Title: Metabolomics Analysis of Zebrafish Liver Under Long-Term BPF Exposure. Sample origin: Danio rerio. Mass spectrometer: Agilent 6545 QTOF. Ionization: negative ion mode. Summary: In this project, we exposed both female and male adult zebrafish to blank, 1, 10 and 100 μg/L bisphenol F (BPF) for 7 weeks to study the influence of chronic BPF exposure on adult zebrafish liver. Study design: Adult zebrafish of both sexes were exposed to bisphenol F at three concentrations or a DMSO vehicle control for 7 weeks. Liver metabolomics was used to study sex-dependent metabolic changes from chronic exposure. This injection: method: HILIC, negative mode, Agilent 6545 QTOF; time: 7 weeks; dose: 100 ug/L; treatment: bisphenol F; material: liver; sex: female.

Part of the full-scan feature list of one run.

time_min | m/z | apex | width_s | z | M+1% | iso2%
5.50 | 102.1 | 9.1e2 | 11 | - | - | -
5.50 | 377.0 | 7.9e2 | 9 | - | - | -
5.52 | 385.0 | 5.7e2 | 11 | - | - | -
5.54 | 403.0 | 1.7e3 | 12 | 1 | 18 | -
5.55 | 415.1 | 4.6e3 | 7 | 1 | 15 | -
5.55 | 99.0 | 2.5e3 | 12 | - | - | -
5.55 | 171.0 | 1.5e3 | 12 | - | - | -
5.55 | 407.1 | 1.3e3 | 8 | - | - | -
5.55 | 414.1 | 1.2e3 | 7 | - | - | -
5.55 | 429.1 | 7.4e2 | 6 | - | - | -
5.55 | 402.0 | 4.6e2 | 10 | - | - | -
5.57 | 203.1 | 2.1e5 | 11 | 1 | 5 | 1
5.57 | 307.0 | 5.2e2 | 10 | - | - | -
5.57 | 185.0 | 4.8e2 | 11 | - | - | -
5.59 | 129.0 | 4.6e2 | 11 | - | - | -
5.59 | 157.1 | 4.0e2 | 23 | - | - | -
5.62 | 104.0 | 3.3e3 | 38 | - | - | -
5.62 | 390.1 | 5.1e2 | 6 | - | - | -
5.62 | 487.1 | 4.7e2 | 5 | - | - | -
5.64 | 383.1 | 2.5e3 | 8 | 1 | 17 | -
5.64 | 391.1 | 2.1e3 | 7 | 1 | 19 | -
5.64 | 201.0 | 3.6e2 | 9 | - | - | -
5.67 | 134.0 | 5.0e2 | 8 | - | - | -
5.69 | 245.0 | 4.7e3 | 8 | - | - | -
5.69 | 206.0 | 1.1e3 | 16 | - | - | -
5.69 | 400.1 | 7.7e2 | 10 | - | - | -
5.69 | 366.1 | 4.2e2 | 5 | - | - | -
5.69 | 102.1 | 3.4e2 | 11 | - | - | -
5.70 | 143.1 | 4.7e2 | 57 | - | - | -
5.70 | 191.0 | 3.8e2 | 29 | - | - | -
5.72 | 248.1 | 4.1e2 | 6 | - | - | -
5.74 | 784.2 | 8.8e2 | 9 | 1 | 30 | -
5.74 | 215.1 | 4.5e2 | 25 | - | - | -
5.75 | 311.2 | 3.6e2 | 15 | - | - | -
5.77 | 201.1 | 7.5e2 | 7 | - | - | -
5.79 | 360.1 | 4.0e2 | 4 | - | - | -
5.80 | 195.1 | 4.6e3 | 9 | 1 | 8 | -
5.80 | 173.0 | 2.0e3 | 15 | - | - | -
5.82 | 220.0 | 6.6e3 | 16 | 1 | 8 | -
5.82 | 154.9 | 5.0e2 | 8 | - | - | -
5.82 | 293.2 | 4.1e2 | 21 | - | - | -
5.87 | 89.0 | 8.8e3 | 17 | 1 | 4 | -
5.87 | 118.0 | 5.6e2 | 6 | - | - | -
5.89 | 165.0 | 5.6e3 | 10 | - | - | -
5.89 | 71.0 | 2.1e3 | 23 | - | - | -
5.89 | 116.9 | 1.4e3 | 58 | - | - | -
5.89 | 217.0 | 1.2e3 | 21 | - | - | -
5.89 | 128.0 | 6.9e2 | 8 | - | - | -
5.89 | 149.0 | 5.1e2 | 20 | - | - | -
5.89 | 169.1 | 4.0e2 | 17 | - | - | -
5.89 | 473.2 | 3.7e2 | 12 | - | - | -
5.89 | 85.0 | 3.6e2 | 18 | - | - | -
5.90 | 179.1 | 1.4e4 | 19 | 1 | 7 | -
5.90 | 119.0 | 4.8e3 | 25 | 1 | 7 | -
5.90 | 359.1 | 3.9e3 | 14 | 1 | 17 | 26
5.90 | 161.0 | 2.4e3 | 22 | - | - | -
5.90 | 101.0 | 1.8e3 | 22 | - | - | -
5.90 | 131.0 | 7.4e2 | 23 | - | - | -
5.90 | 160.1 | 6.8e2 | 8 | - | - | -
5.90 | 349.2 | 6.5e2 | 17 | - | - | -
5.90 | 547.2 | 5.8e2 | 7 | - | - | -
5.90 | 225.1 | 4.3e2 | 19 | - | - | -
5.92 | 215.0 | 3.2e3 | 22 | - | - | -
5.92 | 113.0 | 2.4e3 | 22 | - | - | -
5.92 | 367.1 | 1.6e3 | 8 | - | - | -
5.92 | 143.0 | 1.4e3 | 22 | - | - | -
5.92 | 87.0 | 4.2e2 | 33 | - | - | -
5.92 | 366.1 | 3.8e2 | 5 | - | - | -
5.94 | 298.1 | 2.6e4 | 4 | 1 | 10 | 2
5.95 | 292.0 | 8.5e2 | 6 | - | - | -
5.95 | 383.1 | 6.1e2 | 7 | - | - | -
5.95 | 242.1 | 4.9e2 | 22 | - | - | -
5.95 | 105.9 | 3.8e2 | 22 | - | - | -
5.95 | 308.1 | 3.8e2 | 4 | - | - | -
5.97 | 118.1 | 3.0e4 | 6 | 1 | 5 | 1
5.97 | 124.0 | 2.1e4 | 3 | - | - | -
5.97 | 146.0 | 1.1e3 | 7 | - | - | -
5.97 | 74.0 | 6.5e2 | 7 | - | - | -
6.00 | 304.1 | 7.6e3 | 6 | 1 | 11 | 5
6.00 | 283.3 | 5.1e2 | 462 | - | - | -
6.05 | 88.0 | 1.1e4 | 8 | 1 | 4 | -
6.05 | 130.1 | 5.2e3 | 9 | - | - | -
6.08 | 320.1 | 3.9e2 | 8 | - | - | -
6.10 | 124.0 | 2.6e5 | 8 | 1 | 2 | 3
6.10 | 249.0 | 1.7e4 | 9 | 1 | 5 | 6
6.10 | 80.0 | 5.9e3 | 10 | - | - | -
6.10 | 499.1 | 1.1e3 | 13 | - | - | -
6.10 | 624.1 | 5.4e2 | 13 | - | - | -
6.12 | 168.0 | 5.4e2 | 6 | - | - | -
6.12 | 999.1 | 4.1e2 | 9 | - | - | -
6.13 | 874.1 | 4.8e2 | 9 | - | - | -
6.15 | 195.0 | 1.4e3 | 5 | - | - | -
6.17 | 749.1 | 4.3e2 | 12 | - | - | -
6.18 | 318.1 | 1.4e3 | 9 | - | - | -
6.18 | 171.0 | 1.1e3 | 8 | - | - | -
6.22 | 97.0 | 4.7e2 | 30 | - | - | -
6.28 | 279.1 | 1.6e3 | 9 | - | - | -
6.28 | 101.0 | 3.4e2 | 13 | - | - | -
6.30 | 298.0 | 2.2e3 | 8 | - | - | -
6.30 | 271.0 | 5.8e2 | 7 | - | - | -
6.32 | 195.1 | 3.3e3 | 9 | - | - | -
6.32 | 116.9 | 9.0e2 | 8 | - | - | -
6.32 | 155.0 | 4.7e2 | 6 | - | - | -
6.33 | 173.0 | 2.0e3 | 7 | - | - | -
6.33 | 808.1 | 1.1e3 | 7 | - | - | -
6.33 | 403.6 | 7.3e2 | 7 | - | - | -
6.35 | 165.0 | 4.4e2 | 19 | - | - | -
6.37 | 154.1 | 9.2e3 | 16 | 1 | 7 | -
6.37 | 309.1 | 3.8e2 | 4 | - | - | -
6.38 | 319.0 | 1.3e3 | 15 | - | - | -
6.40 | 300.1 | 1.2e3 | 10 | - | - | -
6.42 | 128.0 | 4.3e2 | 12 | - | - | -
6.42 | 167.0 | 4.0e2 | 10 | - | - | -
6.43 | 145.1 | 5.5e4 | 9 | 1 | 4 | 1
6.43 | 291.1 | 2.9e3 | 8 | - | - | -
6.43 | 313.1 | 1.7e3 | 8 | - | - | -
6.45 | 127.1 | 1.5e3 | 9 | - | - | -
6.45 | 481.2 | 4.3e2 | 5 | - | - | -
6.47 | 205.0 | 8.4e2 | 9 | - | - | -
6.48 | 293.2 | 4.1e2 | 24 | - | - | -
6.50 | 277.1 | 7.4e2 | 6 | - | - | -
6.52 | 299.1 | 4.7e2 | 4 | - | - | -
6.53 | 131.0 | 1.0e4 | 7 | 1 | 5 | -
6.53 | 113.0 | 7.9e2 | 8 | - | - | -
6.55 | 114.0 | 6.1e2 | 6 | - | - | -
6.55 | 87.0 | 3.8e2 | 6 | - | - | -
6.57 | 173.0 | 1.2e3 | 8 | - | - | -
6.57 | 194.9 | 9.6e2 | 12 | - | - | -
6.57 | 305.0 | 8.5e2 | 6 | - | - | -
6.57 | 473.2 | 5.3e2 | 4 | - | - | -
6.57 | 124.0 | 5.0e2 | 4 | - | - | -
6.57 | 487.2 | 4.9e2 | 5 | - | - | -
6.57 | 129.0 | 4.8e2 | 13 | - | - | -
6.58 | 664.1 | 1.8e3 | 8 | 1 | 23 | -
6.58 | 161.0 | 1.5e3 | 11 | - | - | -
6.58 | 191.0 | 1.1e3 | 12 | - | - | -
6.58 | 83.0 | 6.0e2 | 46 | - | - | -
6.58 | 209.0 | 4.0e2 | 11 | - | - | -
6.60 | 104.0 | 6.4e2 | 11 | - | - | -
6.62 | 175.1 | 8.0e2 | 5 | - | - | -
6.63 | 346.1 | 1.2e4 | 8 | 1 | 10 | -
6.63 | 189.0 | 1.6e3 | 6 | - | - | -
6.63 | 266.9 | 1.1e3 | 5 | - | - | -
6.63 | 453.1 | 8.2e2 | 6 | - | - | -
6.63 | 688.2 | 4.0e2 | 4 | - | - | -
6.65 | 111.0 | 7.1e3 | 7 | - | - | -
6.65 | 458.1 | 1.1e3 | 5 | - | - | -
6.65 | 223.0 | 8.8e2 | 5 | - | - | -
6.67 | 79.0 | 3.8e3 | 8 | - | - | -
6.67 | 653.1 | 1.1e3 | 6 | - | - | -
6.68 | 418.1 | 1.7e3 | 6 | - | - | -
6.70 | 173.0 | 3.9e2 | 31 | - | - | -
6.71 | 306.1 | 4.0e4 | 8 | 1 | 8 | 3
6.71 | 613.2 | 8.3e2 | 6 | - | - | -
6.71 | 258.0 | 7.8e2 | 5 | - | - | -
6.75 | 128.0 | 8.0e2 | 11 | - | - | -
6.76 | 146.0 | 3.4e4 | 10 | 1 | 4 | -
6.78 | 102.1 | 1.7e3 | 10 | - | - | -
6.78 | 293.1 | 7.4e2 | 7 | - | - | -
6.78 | 809.2 | 5.2e2 | 5 | - | - | -
6.80 | 662.1 | 5.6e3 | 9 | 1 | 22 | -
6.80 | 488.2 | 1.8e3 | 12 | 1 | 22 | -
6.80 | 540.1 | 1.5e3 | 9 | - | - | -
6.83 | 225.1 | 7.7e2 | 8 | - | - | -
6.83 | 766.1 | 5.7e2 | 8 | - | - | -
6.83 | 382.6 | 4.5e2 | 7 | - | - | -
6.83 | 179.1 | 3.5e2 | 7 | - | - | -
6.85 | 321.1 | 6.4e2 | 6 | - | - | -
6.85 | 341.1 | 5.1e2 | 9 | - | - | -
6.86 | 174.1 | 2.7e3 | 5 | - | - | -
6.86 | 214.1 | 1.5e3 | 9 | - | - | -
6.86 | 131.1 | 1.3e3 | 8 | - | - | -
6.90 | 474.1 | 1.1e3 | 5 | - | - | -
6.91 | 307.1 | 5.3e2 | 5 | - | - | -
6.93 | 174.0 | 2.7e3 | 7 | - | - | -
6.95 | 115.0 | 5.5e2 | 25 | - | - | -
6.96 | 132.0 | 3.6e4 | 10 | 1 | 4 | -
6.96 | 88.0 | 1.9e3 | 11 | - | - | -
7.00 | 103.0 | 9.9e2 | 11 | - | - | -
7.00 | 167.0 | 8.6e2 | 10 | - | - | -
7.01 | 244.1 | 1.5e4 | 8 | 1 | 6 | -
7.01 | 97.0 | 1.3e4 | 9 | - | - | -
7.01 | 182.1 | 3.8e3 | 8 | - | - | -
7.01 | 79.0 | 2.5e3 | 8 | - | - | -
7.01 | 228.1 | 1.5e3 | 8 | - | - | -
7.01 | 123.0 | 1.5e3 | 9 | - | - | -
7.01 | 548.2 | 6.7e2 | 6 | - | - | -
7.01 | 280.0 | 5.6e2 | 7 | - | - | -
7.03 | 96.0 | 1.4e3 | 10 | - | - | -
7.03 | 168.0 | 6.2e2 | 7 | - | - | -
7.03 | 124.0 | 5.8e2 | 7 | - | - | -
7.03 | 168.0 | 5.8e2 | 11 | - | - | -
7.03 | 427.1 | 3.9e2 | 5 | - | - | -
7.06 | 117.0 | 1.8e3 | 4 | - | - | -
7.11 | 154.1 | 1.6e3 | 10 | - | - | -
7.11 | 179.1 | 7.8e2 | 10 | - | - | -
7.15 | 171.0 | 1.8e3 | 9 | - | - | -
7.15 | 134.0 | 6.8e2 | 11 | - | - | -
7.18 | 229.0 | 3.9e2 | 8 | - | - | -
7.20 | 147.0 | 2.8e3 | 8 | - | - | -
7.20 | 323.0 | 2.5e3 | 8 | 1 | 15 | -
7.20 | 166.1 | 4.1e2 | 25 | - | - | -
7.20 | 188.0 | 4.1e2 | 10 | - | - | -
7.21 | 558.1 | 1.3e3 | 7 | - | - | -
7.21 | 173.0 | 8.9e2 | 10 | - | - | -
7.23 | 145.0 | 3.5e3 | 7 | - | - | -
7.23 | 83.0 | 4.8e2 | 23 | - | - | -
7.25 | 171.0 | 1.1e3 | 8 | - | - | -
7.25 | 101.0 | 9.0e2 | 7 | - | - | -
7.25 | 157.1 | 3.6e2 | 61 | - | - | -
7.26 | 189.1 | 7.9e2 | 8 | - | - | -
7.26 | 96.0 | 4.3e2 | 32 | - | - | -
7.28 | 194.9 | 8.1e2 | 14 | - | - | -
7.28 | 487.1 | 3.7e2 | 6 | - | - | -
7.34 | 606.1 | 1.5e4 | 7 | 1 | 15 | 3
7.34 | 190.0 | 1.8e3 | 8 | - | - | -
7.36 | 172.0 | 1.0e3 | 7 | - | - | -
7.38 | 210.0 | 1.3e3 | 8 | - | - | -
7.39 | 347.0 | 8.0e3 | 8 | 1 | 11 | -
7.41 | 426.0 | 6.4e3 | 9 | 1 | 11 | -
7.43 | 341.1 | 1.1e3 | 19 | - | - | -
7.43 | 229.0 | 3.6e2 | 9 | - | - | -
7.44 | 503.2 | 2.0e3 | 20 | 1 | 21 | -
7.46 | 445.0 | 3.8e2 | 6 | - | - | -
7.49 | 601.1 | 4.1e2 | 5 | - | - | -
7.51 | 254.9 | 4.4e2 | 14 | - | - | -
7.53 | 196.9 | 5.8e2 | 17 | - | - | -
7.54 | 194.9 | 1.6e3 | 10 | - | - | -
7.54 | 292.9 | 7.4e2 | 11 | - | - | -
7.54 | 140.0 | 5.2e2 | 11 | - | - | -
7.56 | 97.0 | 6.8e3 | 17 | - | - | -
7.56 | 143.1 | 3.4e2 | 20 | - | - | -
7.58 | 79.0 | 2.0e3 | 19 | - | - | -
7.58 | 231.0 | 6.0e2 | 9 | - | - | -
7.59 | 133.0 | 5.6e4 | 12 | 1 | 3 | -
7.59 | 115.0 | 3.1e3 | 13 | - | - | -
7.59 | 71.0 | 5.7e2 | 12 | - | - | -
7.59 | 89.0 | 5.6e2 | 13 | - | - | -
7.61 | 196.0 | 4.4e2 | 7 | - | - | -
7.63 | 153.0 | 1.3e3 | 8 | - | - | -
7.64 | 135.0 | 3.1e3 | 7 | - | - | -
7.64 | 207.0 | 2.4e3 | 10 | - | - | -
7.64 | 357.0 | 8.0e2 | 11 | - | - | -
7.66 | 194.9 | 9.7e2 | 6 | - | - | -
7.68 | 259.0 | 1.7e3 | 14 | - | - | -
7.71 | 91.0 | 1.6e3 | 8 | - | - | -
7.73 | 77.0 | 3.6e2 | 31 | - | - | -
7.79 | 91.0 | 1.8e3 | 6 | - | - | -
7.79 | 221.1 | 1.6e3 | 5 | - | - | -
7.79 | 289.0 | 1.2e3 | 9 | - | - | -
7.81 | 163.0 | 7.8e2 | 30 | - | - | -
7.83 | 84.0 | 5.0e3 | 480 | - | - | -
7.86 | 565.1 | 1.3e4 | 8 | 1 | 13 | 4
7.88 | 665.2 | 1.1e3 | 18 | 1 | 31 | -
7.89 | 91.0 | 1.6e3 | 6 | - | - | -
7.89 | 115.1 | 4.0e2 | 41 | - | - | -
7.94 | 169.0 | 7.6e3 | 8 | - | - | -
7.94 | 403.0 | 8.8e2 | 9 | - | - | -
7.96 | 362.1 | 9.5e2 | 7 | - | - | -
8.01 | 91.0 | 1.7e3 | 11 | - | - | -
8.01 | 185.0 | 1.4e3 | 9 | - | - | -
8.01 | 149.0 | 6.8e2 | 11 | - | - | -
8.01 | 263.0 | 3.9e2 | 5 | - | - | -
8.04 | 506.0 | 7.3e3 | 15 | 1 | 11 | -
8.04 | 528.0 | 4.7e2 | 14 | - | - | -
8.06 | 519.1 | 5.8e2 | 4 | - | - | -
8.07 | 259.0 | 4.1e3 | 9 | - | - | -
8.07 | 96.0 | 3.9e2 | 45 | - | - | -
8.09 | 357.0 | 3.7e3 | 7 | - | - | -
8.14 | 139.0 | 1.5e3 | 9 | - | - | -
8.16 | 143.9 | 3.7e2 | 29 | - | - | -
8.17 | 173.0 | 4.8e2 | 7 | - | - | -
8.21 | 91.0 | 1.7e3 | 13 | - | - | -
8.21 | 351.1 | 4.8e2 | 6 | - | - | -
8.22 | 283.0 | 6.9e2 | 16 | - | - | -
8.22 | 742.1 | 4.6e2 | 6 | - | - | -
8.26 | 97.0 | 3.1e4 | 15 | - | - | -
8.26 | 194.9 | 1.9e4 | 10 | 1 | 2 | 9
8.26 | 174.9 | 1.6e3 | 17 | - | - | -
8.27 | 80.0 | 7.6e2 | 17 | - | - | -
8.29 | 264.9 | 2.5e3 | 6 | - | - | -
8.29 | 99.0 | 1.0e3 | 17 | - | - | -
8.29 | 176.9 | 3.8e2 | 5 | - | - | -
8.31 | 167.0 | 2.1e3 | 10 | - | - | -
8.31 | 371.5 | 9.7e2 | 8 | - | - | -
8.31 | 744.1 | 6.8e2 | 9 | - | - | -
8.32 | 79.0 | 1.2e3 | 10 | - | - | -
8.32 | 588.1 | 3.9e2 | 5 | - | - | -
8.34 | 252.9 | 8.4e2 | 17 | - | - | -
8.36 | 91.0 | 1.8e3 | 8 | - | - | -
8.36 | 270.9 | 1.2e3 | 8 | - | - | -
8.36 | 245.0 | 5.9e2 | 6 | - | - | -
8.37 | 89.0 | 3.0e3 | 17 | - | - | -
8.39 | 163.0 | 4.1e2 | 7 | - | - | -
8.41 | 194.9 | 1.2e3 | 30 | - | - | -
8.41 | 116.9 | 9.0e2 | 31 | - | - | -
8.44 | 83.0 | 5.7e2 | 35 | - | - | -
8.46 | 77.0 | 5.0e2 | 42 | - | - | -
8.47 | 189.0 | 2.4e3 | 9 | - | - | -
8.47 | 173.0 | 1.1e3 | 20 | - | - | -
8.51 | 119.0 | 1.6e3 | 58 | - | - | -
8.52 | 97.0 | 4.7e2 | 19 | - | - | -
8.57 | 91.0 | 1.6e3 | 5 | - | - | -
8.57 | 442.0 | 5.2e2 | 8 | - | - | -
8.59 | 611.1 | 2.3e3 | 8 | 1 | 31 | -
8.59 | 305.1 | 9.5e2 | 8 | - | - | -
8.59 | 115.1 | 3.8e2 | 124 | - | - | -
8.61 | 483.0 | 4.4e2 | 15 | - | - | -
8.69 | 91.0 | 1.7e3 | 8 | - | - | -
8.80 | 91.0 | 1.5e3 | 4 | - | - | -
8.82 | 188.9 | 3.6e2 | 9 | - | - | -
8.85 | 101.0 | 5.1e3 | 13 | - | - | -
8.87 | 91.0 | 1.6e3 | 10 | - | - | -
8.97 | 117.0 | 2.6e4 | 10 | - | - | -
8.97 | 162.9 | 6.2e2 | 10 | - | - | -
8.97 | 298.9 | 4.6e2 | 4 | - | - | -
8.99 | 161.0 | 8.4e3 | 11 | - | - | -
8.99 | 73.0 | 7.9e3 | 10 | - | - | -
8.99 | 198.9 | 2.8e3 | 8 | - | - | -
8.99 | 154.9 | 2.0e3 | 8 | - | - | -
8.99 | 236.9 | 1.2e3 | 7 | - | - | -
8.99 | 75.0 | 6.0e2 | 11 | - | - | -
9.00 | 220.9 | 1.1e3 | 11 | - | - | -
9.00 | 579.0 | 9.7e2 | 9 | - | - | -
9.00 | 200.9 | 4.3e2 | 5 | - | - | -
9.02 | 182.9 | 2.2e3 | 14 | - | - | -
9.04 | 138.9 | 2.4e3 | 14 | - | - | -
9.07 | 145.0 | 2.1e3 | 15 | - | - | -
9.07 | 204.9 | 9.6e2 | 10 | - | - | -
9.09 | 85.0 | 5.1e2 | 16 | - | - | -
9.10 | 101.0 | 1.2e4 | 15 | - | - | -
9.10 | 123.0 | 2.4e3 | 10 | - | - | -
9.10 | 167.0 | 1.3e3 | 11 | - | - | -
9.12 | 188.9 | 4.0e2 | 24 | - | - | -
9.24 | 91.0 | 1.6e3 | 17 | - | - | -
9.27 | 145.1 | 1.2e3 | 11 | - | - | -
9.35 | 91.0 | 1.7e3 | 14 | - | - | -
9.37 | 173.1 | 1.3e3 | 12 | - | - | -
9.43 | 320.1 | 6.5e2 | 8 | - | - | -
9.50 | 194.9 | 6.2e2 | 76 | - | - | -
9.83 | 173.0 | 1.7e3 | 96 | - | - | -
9.90 | 91.0 | 1.7e3 | 30 | - | - | -
9.93 | 77.0 | 5.8e2 | 102 | - | - | -
9.98 | 154.9 | 5.2e2 | 62 | - | - | -
10.11 | 96.0 | 4.7e2 | 147 | - | - | -
10.38 | 104.0 | 1.1e3 | 272 | - | - | -
10.89 | 250.0 | 3.4e2 | 52 | - | - | -
11.51 | 115.1 | 3.6e2 | 65 | - | - | -
11.69 | 133.0 | 3.8e2 | 39 | - | - | -
11.71 | 115.1 | 4.0e2 | 12 | - | - | -
11.82 | 191.0 | 1.3e3 | 210 | - | - | -
12.07 | 89.0 | 3.8e2 | 65 | - | - | -
12.07 | 133.0 | 3.4e2 | 44 | - | - | -
12.17 | 96.0 | 3.6e2 | 28 | - | - | -
12.93 | 89.0 | 3.6e2 | 9 | - | - | -
13.03 | 77.0 | 3.4e2 | 6 | - | - | -
13.38 | 283.3 | 3.8e2 | 59 | - | - | -
13.70 | 77.0 | 3.7e2 | 21 | - | - | -
13.78 | 97.0 | 1.3e3 | 180 | - | - | -
13.86 | 175.0 | 5.7e3 | 267 | - | - | -
13.94 | 156.9 | 8.3e2 | 257 | - | - | -
15.92 | 293.2 | 4.4e2 | 27 | - | - | -
16.00 | 105.9 | 7.1e2 | 9 | - | - | -
16.02 | 337.9 | 3.8e3 | 5 | - | - | -
16.02 | 173.0 | 2.1e3 | 9 | - | - | -
16.02 | 91.0 | 2.1e3 | 363 | - | - | -
16.02 | 154.9 | 4.0e2 | 5 | - | - | -
16.03 | 249.0 | 5.7e4 | 5 | - | - | -
16.03 | 560.9 | 2.0e3 | 5 | - | - | -
16.08 | 119.0 | 4.0e4 | 6 | - | - | -
16.20 | 183.0 | 3.4e2 | 16 | - | - | -
16.40 | 119.0 | 1.6e4 | 9 | - | - | -
16.42 | 281.0 | 3.6e2 | 222 | - | - | -
16.45 | 196.0 | 3.9e2 | 35 | - | - | -
16.57 | 119.0 | 1.5e4 | 9 | - | - | -
16.97 | 119.0 | 1.4e4 | 19 | - | - | -
17.17 | 119.0 | 1.3e4 | 8 | - | - | -
17.18 | 103.0 | 4.1e2 | 115 | - | - | -
17.30 | 119.0 | 1.4e4 | 11 | - | - | -
17.42 | 119.0 | 1.3e4 | 17 | - | - | -
17.68 | 119.0 | 1.2e4 | 7 | - | - | -
18.25 | 119.0 | 1.3e4 | 21 | - | - | -
18.55 | 119.0 | 1.3e4 | 14 | - | - | -
18.79 | 119.0 | 1.3e4 | 13 | - | - | -
18.84 | 119.0 | 1.3e4 | 11 | - | - | -
19.09 | 119.0 | 1.2e4 | 11 | - | - | -
19.37 | 119.0 | 1.3e4 | 18 | - | - | -
19.52 | 119.0 | 1.3e4 | 4 | - | - | -
19.62 | 119.0 | 1.2e4 | 17 | - | - | -
19.67 | 85.0 | 3.5e2 | 28 | - | - | -
19.67 | 95.0 | 3.4e2 | 29 | - | - | -
19.84 | 491.0 | 3.5e2 | 25 | - | - | -
19.95 | 119.0 | 1.2e4 | 4 | - | - | -
20.02 | 119.0 | 1.2e4 | 8 | - | - | -
20.17 | 119.0 | 1.3e4 | 11 | - | - | -
20.39 | 95.0 | 3.5e2 | 39 | - | - | -
20.49 | 119.0 | 1.2e4 | 7 | - | - | -
20.57 | 196.0 | 3.5e2 | 17 | - | - | -
20.64 | 119.0 | 1.2e4 | 21 | - | - | -
20.85 | 103.0 | 4.6e2 | 244 | - | - | -
